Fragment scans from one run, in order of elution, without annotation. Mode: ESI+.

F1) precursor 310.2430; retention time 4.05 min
138.1300 29
139.1346 4
264.2023 5
264.2372 8
274.2213 5
282.2474 4
292.2325 100
293.2356 17
310.2432 75

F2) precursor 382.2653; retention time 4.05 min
179.1324 3
262.2228 6
290.2166 65
291.2201 14
308.2275 15
309.2309 3
364.2541 3
382.2653 100

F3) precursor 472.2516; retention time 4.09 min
83.0876 15
126.0936 37
180.1048 100
181.1088 16
249.1128 30
303.1763 11
326.1634 73
326.6635 37
347.1658 21
383.1349 22
401.1453 75
402.1465 19
469.2906 24
470.2907 16

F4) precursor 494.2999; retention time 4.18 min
396.3319 51
397.3350 17
414.3432 100
415.3469 32
416.3489 4
491.2702 4
494.3011 20

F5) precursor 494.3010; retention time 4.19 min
396.3328 53
397.3356 18
414.3437 100
415.3469 30
416.3476 4
494.2994 20

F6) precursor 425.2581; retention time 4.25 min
163.0786 3
180.1025 2
247.0870 2
253.0804 2
269.1399 1
271.0908 4
289.1018 7
299.1781 4
300.1835 2
301.1976 3
422.2525 1
423.2417 23
423.2874 4
425.2578 100

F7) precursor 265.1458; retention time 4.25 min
84.9624 28
105.0376 26
105.0729 44
123.0446 27
144.9943 28
149.0624 22
187.0669 22
195.0885 26
207.1918 78
215.0305 47
215.0602 22
249.1507 83
263.1299 31
265.1491 100

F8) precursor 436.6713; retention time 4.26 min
123.0587 15
124.0404 14
133.1025 10
180.1055 100
181.1052 13
223.1462 10
233.0825 10
247.0901 10
319.1544 13
417.2366 14
417.2668 25
421.2658 10
434.2296 37
434.2776 32

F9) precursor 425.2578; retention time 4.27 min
96.0444 1
105.0351 2
163.0783 4
180.1054 2
229.0795 1
267.1266 2
285.1093 1
299.1803 1
349.1757 1
351.2130 1
422.2277 2
422.2680 2
423.2428 23
425.2585 100

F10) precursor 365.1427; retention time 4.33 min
83.0869 5
126.0929 8
138.0938 7
160.1133 5
178.1263 11
180.1050 100
181.1082 8
195.1556 6
220.1367 6
238.1513 5
349.2010 6
363.1850 18
363.2203 23
365.1414 40

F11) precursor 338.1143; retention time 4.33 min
105.0335 5
167.0742 6
203.0622 3
289.1015 4
290.2192 8
302.2187 5
312.9363 4
319.2434 8
320.2322 7
321.2608 6
335.1892 39
336.1930 100
336.2561 9
338.1145 16

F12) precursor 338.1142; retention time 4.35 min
165.1406 20
166.1465 9
167.0762 11
197.0164 10
217.0793 12
255.0927 18
273.1062 33
291.1169 43
292.1238 8
321.2604 13
335.1882 33
336.1917 100
336.2657 10
338.1140 25

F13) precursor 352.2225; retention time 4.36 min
131.0862 3
180.1063 4
288.1996 8
291.1215 3
316.1970 34
317.1986 7
333.2085 18
333.2593 5
334.2078 28
335.2093 3
335.2814 3
337.0932 3
350.2101 8
352.2235 100

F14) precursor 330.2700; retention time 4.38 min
97.1024 3
105.0349 4
109.1026 13
125.0980 4
126.1301 4
142.1617 6
144.1413 100
145.1450 6
149.0627 18

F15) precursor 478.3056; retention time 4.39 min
251.1651 3
380.3378 100
381.3409 29
382.3484 5
398.3485 30
399.3518 12
475.2717 3
475.3275 4
478.3096 41

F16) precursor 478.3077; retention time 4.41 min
380.3379 100
381.3414 32
382.3453 4
398.3487 31
399.3531 10
475.3302 4
478.3120 45

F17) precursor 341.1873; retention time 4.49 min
105.0356 65
109.1040 29
131.0041 80
149.0159 100
163.0788 33
167.0261 56
197.0160 37
213.1205 37
215.0271 28
222.1251 46
247.0914 52
269.1117 83
271.1267 38
287.1234 98

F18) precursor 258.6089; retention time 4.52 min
95.0512 6
105.0359 100
106.0401 7
160.9952 19
163.0795 29
179.0058 38
193.0222 5
197.0167 74
198.0198 7
211.0313 6
215.0271 97
216.0309 11
229.0433 6
233.0395 6

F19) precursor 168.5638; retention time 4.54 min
56.9681 8
77.0399 14
84.9617 38
95.0508 32
96.0537 6
102.9730 6
105.0368 100
106.0475 4
112.9920 15
115.0090 11
131.0043 12
133.0191 12
149.0160 5
151.0309 11

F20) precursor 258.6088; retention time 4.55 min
95.0506 6
105.0359 89
106.0399 7
160.9948 16
163.0791 25
179.0055 43
191.0622 6
197.0165 68
198.0197 7
209.0731 6
211.0316 6
215.0279 100
216.0312 10
233.0359 7

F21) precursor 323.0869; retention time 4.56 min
105.0365 3
160.9952 16
179.0052 31
196.1367 4
197.0168 66
198.0208 3
211.0331 4
215.0272 100
216.0307 6
229.0438 4
233.0384 5
295.0920 6
313.1041 7

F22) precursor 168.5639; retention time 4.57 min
56.9672 4
70.9822 4
77.0406 31
84.9606 40
95.0517 16
105.0376 100
112.9935 21
115.0088 8
116.9977 4
131.0049 14
133.0199 12
145.0215 7
149.0129 16
151.0320 14

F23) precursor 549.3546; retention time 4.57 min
299.1821 50
300.1895 100
301.1930 20
424.2689 13
425.2756 23
426.2781 7
549.3545 36

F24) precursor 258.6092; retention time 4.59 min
105.0359 37
106.0397 4
160.9951 20
163.0800 11
179.0058 40
180.0101 3
189.0469 3
191.0630 6
197.0171 72
198.0200 6
209.0749 3
215.0279 100
216.0314 9
233.0399 6

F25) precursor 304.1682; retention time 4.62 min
105.0358 26
160.9954 15
179.0056 37
191.0631 16
197.0165 62
209.0756 14
215.0276 100
229.0806 14
231.0958 23
247.0918 32
251.1017 14
269.1124 51
271.1281 13
287.1234 73

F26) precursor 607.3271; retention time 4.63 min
180.1057 5
261.1171 4
269.1131 6
277.2233 4
287.1230 11
351.1914 11
365.1437 3
366.1462 4
369.2027 39
370.2064 9
387.2136 100
388.2179 22
389.2179 3
607.3291 6

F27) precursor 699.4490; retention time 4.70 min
247.0908 6
351.1919 6
353.2372 6
367.1906 3
367.2145 4
369.2031 100
370.2065 20
371.2075 3
385.1968 3
387.2134 79
388.2168 18
699.4493 11

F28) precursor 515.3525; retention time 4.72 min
180.1055 9
229.0777 13
247.0897 30
261.1159 64
267.1628 15
275.0950 30
351.1922 24
369.2028 100
370.2064 18
387.2135 50
388.2167 11
512.3838 12
513.2790 14
513.3143 15

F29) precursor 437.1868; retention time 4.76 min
175.1166 5
235.1379 12
377.1650 10
435.1719 100
435.2460 13
435.2811 21
437.1849 6

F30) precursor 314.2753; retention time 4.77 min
95.0884 3
105.0357 41
106.0400 4
128.1465 7
149.0634 100
150.0681 9
189.0480 4
227.0627 4
245.0756 12
263.0858 7
273.1071 8
278.2553 4
291.1196 5
296.2635 6

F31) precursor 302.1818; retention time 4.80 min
105.0365 22
107.0514 14
112.0791 73
123.0471 100
124.0494 13
138.0941 20
164.1095 22
179.1346 30
180.1414 14
197.0172 15
243.1543 32
245.0775 19
291.1183 17
302.1823 76

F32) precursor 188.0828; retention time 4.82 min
77.0411 4
84.9606 6
105.0044 6
105.0457 12
107.0514 100
108.0545 7
109.0255 7
123.0154 7
141.0267 5
147.0843 5
163.0114 8
170.0709 8
181.0221 8
188.0819 4

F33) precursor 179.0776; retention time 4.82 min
91.0578 6
95.0540 9
98.9897 7
105.0423 12
107.0519 100
108.0555 5
109.0252 10
112.9937 6
123.0156 5
141.0254 6
163.0091 10
169.0270 5
174.9885 6
175.0326 5

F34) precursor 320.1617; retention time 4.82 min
107.0512 100
108.0553 8
133.0672 8
170.0711 60
179.0774 29
188.0826 31
197.0890 7
215.0282 8
231.0753 10
233.0894 15
249.0858 33
251.1006 24
267.0970 45
269.1111 9

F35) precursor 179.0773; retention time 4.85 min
77.0420 6
95.0499 7
105.0044 7
105.0463 14
107.0518 100
123.0163 3
133.0669 7
137.0321 4
141.0276 4
145.0002 3
151.0093 3
163.0110 6
164.0169 5
169.0220 3

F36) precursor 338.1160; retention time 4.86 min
107.0513 39
125.0997 13
191.1089 13
215.0294 18
245.0771 21
249.0847 28
263.0877 17
267.0981 70
269.1106 15
318.2552 21
335.1969 15
336.1960 26
336.2578 20
338.1172 100

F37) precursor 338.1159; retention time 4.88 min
107.0526 17
163.1181 14
197.0132 14
208.0985 15
209.0677 18
211.1012 15
245.0756 20
267.0981 20
318.2157 15
318.2537 70
319.2538 22
336.2396 40
336.2616 58
338.1171 100

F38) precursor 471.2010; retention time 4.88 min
180.1070 20
227.0654 22
245.0753 84
261.1154 100
262.1209 20
263.0861 90
301.1023 54
319.1148 23
351.1914 36
369.2015 18
468.2844 18
469.2522 22
469.2876 34
471.1995 60

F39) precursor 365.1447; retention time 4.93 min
119.0884 11
121.1029 13
132.0142 11
215.0320 12
217.0840 11
229.0830 30
247.0926 54
277.2241 12
285.1087 42
321.2659 18
346.2833 16
363.1918 16
363.2208 42
365.1471 100

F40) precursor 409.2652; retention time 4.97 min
229.0814 38
247.0912 66
267.0978 23
285.1075 79
303.1188 13
349.1782 12
367.1876 13
369.2043 21
387.2184 24
406.2477 12
406.3049 11
407.2479 72
407.2987 25
409.2654 100

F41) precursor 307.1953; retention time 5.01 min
86.0991 12
105.0722 11
121.1051 13
123.0469 12
149.1005 100
150.1025 19
165.0957 13
180.1051 14
193.1275 14
217.0766 15
247.0940 13
291.2519 16
305.1784 26
307.1961 74

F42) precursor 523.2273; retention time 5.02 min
117.0726 14
157.1059 9
201.1329 14
261.1163 16
283.1369 11
343.1576 12
387.2141 18
403.1798 20
463.2037 66
464.2119 12
520.3053 29
520.3450 30
521.3529 100
523.2274 86

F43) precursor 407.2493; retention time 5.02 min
217.0838 8
229.0820 19
247.0900 18
251.1365 10
287.1224 8
333.2094 10
367.1894 9
369.2029 17
387.2144 19
404.2220 9
404.2812 10
405.2350 61
405.2773 24
407.2511 100

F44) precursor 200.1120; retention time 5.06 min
80.0516 6
106.0686 13
106.9943 4
107.0754 12
108.0463 24
109.0548 100
110.0562 4
153.0765 3
156.9782 6
158.9759 6
174.9886 14
176.9862 16
185.0868 6
200.1128 31

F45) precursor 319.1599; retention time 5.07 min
107.0517 17
119.0877 8
149.0640 10
171.0385 8
179.0033 8
197.1223 10
211.0781 9
217.0794 8
247.0928 9
267.0966 19
301.2343 9
303.2521 7
305.2658 18
319.1596 100

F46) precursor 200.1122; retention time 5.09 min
80.0523 6
106.0677 13
107.0515 8
107.0750 12
108.0473 22
109.0550 100
110.0579 5
158.9742 6
174.9872 6
176.9858 14
183.0833 3
185.0860 9
194.9962 4
200.1126 39

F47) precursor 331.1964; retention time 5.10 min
93.0735 8
95.0865 7
105.0363 32
107.0526 9
109.1018 8
121.0314 78
121.1044 9
149.0637 100
150.0665 15
165.0594 74
166.0634 6
229.0808 6
247.0915 11
331.1982 37

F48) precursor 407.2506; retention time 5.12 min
221.0981 2
247.0924 2
333.2121 2
347.1617 4
351.1964 3
365.1704 2
369.2015 2
387.2141 5
391.3439 5
405.1975 3
405.2356 12
405.2703 6
405.3264 2
407.2505 100

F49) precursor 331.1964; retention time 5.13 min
105.0363 24
107.0520 10
107.0862 8
109.1036 5
121.0316 63
149.0638 100
150.0682 7
165.0586 64
166.0612 6
229.0801 5
247.0933 9
267.1011 6
329.1790 5
331.1965 14

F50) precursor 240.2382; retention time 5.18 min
77.0405 5
95.0521 9
105.0367 100
106.0402 12
119.0880 6
130.0115 5
139.0198 16
149.0244 10
151.0265 5
163.0801 15
169.0556 6
189.0469 6
199.0666 7
240.2383 21

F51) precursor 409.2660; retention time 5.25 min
133.1051 3
180.1086 5
227.0672 2
245.0765 9
263.0869 8
269.1411 4
333.1806 2
351.1962 7
365.1720 2
369.2072 7
387.1833 10
407.2514 39
407.3389 5
409.2664 100

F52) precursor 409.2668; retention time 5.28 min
121.1045 2
227.0646 2
245.0750 6
247.0882 2
263.0886 4
269.1443 4
351.1954 5
365.1728 3
369.2064 5
383.1880 3
387.1799 5
407.2497 33
407.3369 5
409.2663 100

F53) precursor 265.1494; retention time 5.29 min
84.9616 47
93.0718 35
107.0882 42
121.0664 32
133.0215 32
135.0847 65
135.1225 35
163.0080 46
179.0046 35
229.0821 39
243.0975 43
249.1534 75
263.0899 38
265.1492 100

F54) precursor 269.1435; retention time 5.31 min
81.0726 7
95.0901 7
105.0348 13
105.0726 7
123.0860 7
149.0635 8
151.1150 13
197.0174 9
203.0661 7
215.0305 13
228.1499 7
247.0939 7
249.1554 23
267.1643 100

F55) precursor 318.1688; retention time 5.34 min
105.0362 4
120.0836 5
121.0914 5
138.0952 5
149.0643 6
150.0679 4
180.1073 100
181.1108 8
206.0546 19
222.0507 4
224.0660 38
240.0614 7
242.0771 42
243.0831 4

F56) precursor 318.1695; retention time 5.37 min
120.0838 5
121.0921 6
138.0953 6
149.0651 5
150.0679 5
180.1075 100
181.1106 11
206.0548 21
222.0493 3
224.0659 33
240.0598 5
242.0770 46
243.0795 4

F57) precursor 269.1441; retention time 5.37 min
105.0726 8
128.9903 9
135.1169 7
149.0986 7
185.0533 7
197.0173 7
201.0489 7
215.0625 6
217.0870 6
219.0617 11
249.1515 22
250.1537 6
267.1648 100
269.1433 17

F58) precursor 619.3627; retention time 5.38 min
148.0773 13
180.1075 34
181.1098 4
202.0899 53
203.0933 7
315.1773 100
316.1801 19
327.1772 33
328.1806 6
349.1544 5
367.1645 10
510.2424 4
540.0203 6
619.3632 29

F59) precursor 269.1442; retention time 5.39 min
95.0873 6
105.0726 6
119.0875 8
135.1222 6
149.1367 5
159.1224 6
179.0097 5
201.0485 9
203.0663 7
219.0628 10
249.1525 21
255.0988 5
267.1636 100
269.1442 26

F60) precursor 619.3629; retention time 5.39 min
148.0778 14
180.1076 31
181.1104 4
202.0901 59
203.0931 7
315.1773 100
316.1805 20
327.1776 33
328.1807 8
349.1535 5
367.1656 8
510.2427 4
540.0207 8
619.3640 27

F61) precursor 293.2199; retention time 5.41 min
79.0569 24
93.0723 26
95.0516 33
105.0735 20
107.0520 100
107.0891 28
119.0881 17
131.0891 23
133.1056 13
137.0996 19
149.1006 73
151.1157 16
163.1159 21
275.2100 21

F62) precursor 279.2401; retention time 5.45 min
67.0579 6
79.0563 7
81.0723 20
93.0726 16
95.0875 13
107.0880 13
109.1054 10
119.0881 6
121.1045 16
133.1044 9
135.1203 8
145.1058 6
173.1367 6
277.1860 100

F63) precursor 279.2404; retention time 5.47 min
79.0559 13
81.0726 21
91.0571 10
93.0725 22
95.0880 24
105.0723 16
107.0879 34
109.1041 16
119.0879 13
121.1037 15
135.1208 15
161.1383 9
277.1521 11
277.1863 100

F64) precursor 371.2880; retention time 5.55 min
93.0738 4
95.0877 5
105.0377 4
107.0889 5
109.1047 12
121.1038 5
229.0793 6
229.1508 11
247.0926 7
277.2248 6
353.2047 4
369.2092 6
369.2708 16
371.2882 100

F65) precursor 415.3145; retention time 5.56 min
119.0895 2
211.1537 2
229.0837 2
247.0915 2
263.0859 2
335.1987 4
353.2087 4
354.2134 2
371.2198 5
381.3246 2
389.2334 2
413.2078 2
413.2977 15
415.3150 100

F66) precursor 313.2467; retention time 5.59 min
81.0722 7
93.0725 6
95.0882 14
105.0364 39
107.0882 6
109.1041 13
135.1214 9
141.1330 9
149.0640 100
149.1375 6
150.0687 7
151.1151 9
227.0690 6
245.0762 8

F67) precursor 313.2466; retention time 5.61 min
81.0725 7
91.0569 9
95.0878 10
105.0370 41
107.0878 10
109.1051 14
121.1039 8
125.1002 9
133.1053 8
149.0641 100
149.1366 7
150.0687 7
151.1151 6
245.0775 8

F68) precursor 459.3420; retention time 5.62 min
145.1063 1
233.0848 1
247.0932 1
249.1178 2
257.0829 1
351.1966 2
369.2078 2
371.2202 2
399.1630 1
456.2889 1
457.2191 1
457.2718 3
457.3283 15
459.3418 100

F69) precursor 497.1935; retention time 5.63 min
107.0894 1
133.0945 1
157.0898 1
233.0856 28
234.0886 3
261.1167 3
277.0785 2
305.1063 1
381.1058 28
381.3275 1
382.1098 8
494.3312 2
495.3059 4
497.1922 100

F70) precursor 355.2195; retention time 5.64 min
105.0345 9
125.1016 8
145.1049 16
147.1208 8
149.0657 11
149.1366 8
191.0779 11
215.0293 9
247.0892 7
259.1318 12
309.2685 13
335.2043 8
353.2137 22
355.2189 100

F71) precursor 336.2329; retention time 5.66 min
86.0994 12
93.0736 15
107.0877 9
161.0661 9
195.1055 23
229.0833 16
245.0780 14
247.0953 26
251.0873 12
251.1244 9
261.1019 10
334.2174 25
334.2548 21
336.2322 100

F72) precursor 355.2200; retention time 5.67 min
109.1042 9
133.1071 9
159.1215 9
191.0765 13
209.0819 12
215.0289 12
229.0807 11
235.0992 10
259.1300 16
261.1066 9
309.2662 12
351.1943 11
353.2075 39
355.2203 100

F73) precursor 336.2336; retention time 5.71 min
93.0748 14
105.0372 20
137.1015 9
165.0954 17
227.0654 11
229.0826 22
231.0973 9
247.0897 23
259.0858 10
263.0952 13
318.2515 10
334.2213 10
334.2494 25
336.2332 100

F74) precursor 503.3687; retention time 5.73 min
119.0894 2
124.9942 1
133.1079 1
261.1166 2
275.2120 1
317.1818 8
399.1643 3
437.2072 4
487.3501 1
500.1845 1
500.3183 1
500.3928 1
501.3546 35
503.3696 100

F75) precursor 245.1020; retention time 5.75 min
91.0572 24
98.9784 50
105.0735 21
107.0885 100
110.9792 31
116.9897 17
119.0898 35
123.0427 44
128.9897 35
132.0477 40
133.0697 18
135.0849 77
147.0012 27
181.0771 16

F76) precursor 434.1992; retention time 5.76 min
107.0890 21
111.0473 6
119.0892 100
120.0926 10
129.0599 5
133.0680 4
135.0849 62
136.0888 4
153.0362 6
166.0445 7
175.0501 6
203.0283 4
233.0835 8
303.1294 9

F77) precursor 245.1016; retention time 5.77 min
91.0574 27
98.9787 41
105.0729 24
107.0886 95
110.9797 23
116.9890 15
119.0649 15
119.0896 38
123.0423 53
128.9900 32
132.0475 43
133.0698 15
135.0845 100
146.9999 20

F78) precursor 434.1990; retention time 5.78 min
107.0891 19
111.0476 5
119.0891 100
120.0928 8
129.0588 6
135.0845 65
136.0881 4
147.0703 4
153.0360 5
166.0456 7
175.0501 6
233.0829 7
303.1305 9
365.1750 5

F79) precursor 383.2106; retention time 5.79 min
107.0888 24
119.0892 100
135.0846 36
211.0704 10
213.0864 13
229.0829 33
231.0983 30
247.0932 73
261.1078 20
351.1953 31
353.2123 11
365.1746 21
369.2066 43
371.2202 12

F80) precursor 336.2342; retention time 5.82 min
93.0730 6
105.0353 5
195.1065 15
215.0318 6
221.0766 5
229.0827 14
231.0956 10
233.0748 6
247.0940 20
248.0980 8
251.0886 12
276.2409 8
294.2519 21
336.2335 100

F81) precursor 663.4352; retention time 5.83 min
229.0823 12
231.0978 8
247.0941 27
261.1107 8
335.2314 12
351.1969 29
352.2007 7
353.2108 7
369.2074 100
370.2112 25
371.2211 16
387.2185 28
388.2218 7
663.4357 25

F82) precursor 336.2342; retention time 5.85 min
109.1049 6
149.0660 6
195.1057 18
199.0698 5
203.0676 5
217.0812 6
229.0828 11
231.0995 7
233.0766 6
247.0933 24
248.0974 7
251.0853 9
294.2516 16
336.2351 100

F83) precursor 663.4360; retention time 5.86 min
229.0826 11
231.0971 8
247.0937 26
261.1093 6
335.2304 15
351.1968 28
352.2020 6
353.2123 16
369.2072 100
370.2109 25
371.2225 23
387.2185 32
388.2222 6
663.4356 24

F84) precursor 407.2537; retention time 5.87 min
209.0865 5
214.9727 3
229.0825 4
231.0997 4
232.9822 3
247.0939 8
285.1086 3
351.1947 7
365.1756 9
369.2104 6
389.2359 4
405.2426 10
405.2714 12
407.2534 100

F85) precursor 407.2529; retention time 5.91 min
209.0841 6
229.0837 10
231.0954 9
247.0927 19
249.1520 4
261.1104 4
347.1707 5
351.1956 10
365.1748 10
369.2068 11
388.2941 4
404.2517 10
405.2415 43
407.2542 100

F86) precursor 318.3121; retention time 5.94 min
105.0372 46
106.0406 21
149.0652 100
150.0687 83
151.0715 7

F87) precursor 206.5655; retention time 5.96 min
56.9671 3
77.0399 6
95.0532 17
105.0389 77
106.0409 5
117.0055 10
160.9977 26
179.0086 61
180.0143 4
197.0204 100
198.0246 4

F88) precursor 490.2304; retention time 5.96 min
105.0376 39
149.0658 60
150.0692 5
179.0091 4
197.0203 7
215.0314 9
267.0648 7
285.0760 9
334.1098 100
335.1128 9
371.0949 14
389.1060 9
475.1248 32
476.1282 8

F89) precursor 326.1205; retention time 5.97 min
77.0422 4
95.0527 6
105.0376 84
106.0413 7
149.0659 100
150.0702 8
181.0416 6
199.0533 15
207.0598 5
225.0690 10
269.0991 3
303.0845 6

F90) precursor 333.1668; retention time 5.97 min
105.0377 46
106.0411 4
149.0657 100
150.0692 13
179.0090 7
197.0202 12
215.0315 17

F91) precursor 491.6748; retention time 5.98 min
105.0376 45
149.0658 69
150.0693 7
179.0091 5
197.0205 8
215.0314 11
267.0648 8
285.0762 10
334.1101 100
335.1128 14
371.0948 15
389.1060 10
475.1251 35
476.1283 10

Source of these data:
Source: Homo sapiens
MS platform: impact
Study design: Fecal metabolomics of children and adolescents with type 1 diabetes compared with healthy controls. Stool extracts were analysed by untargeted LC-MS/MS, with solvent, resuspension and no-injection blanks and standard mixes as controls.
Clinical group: type 1 diabetes
Extract: methanol-water (1:1)
Material: feces
Method: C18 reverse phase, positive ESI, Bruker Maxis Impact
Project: SEED Grants - - Fecal
Keywords: GNPS, SEED Grants, Metabolomics, Fecal
MassIVE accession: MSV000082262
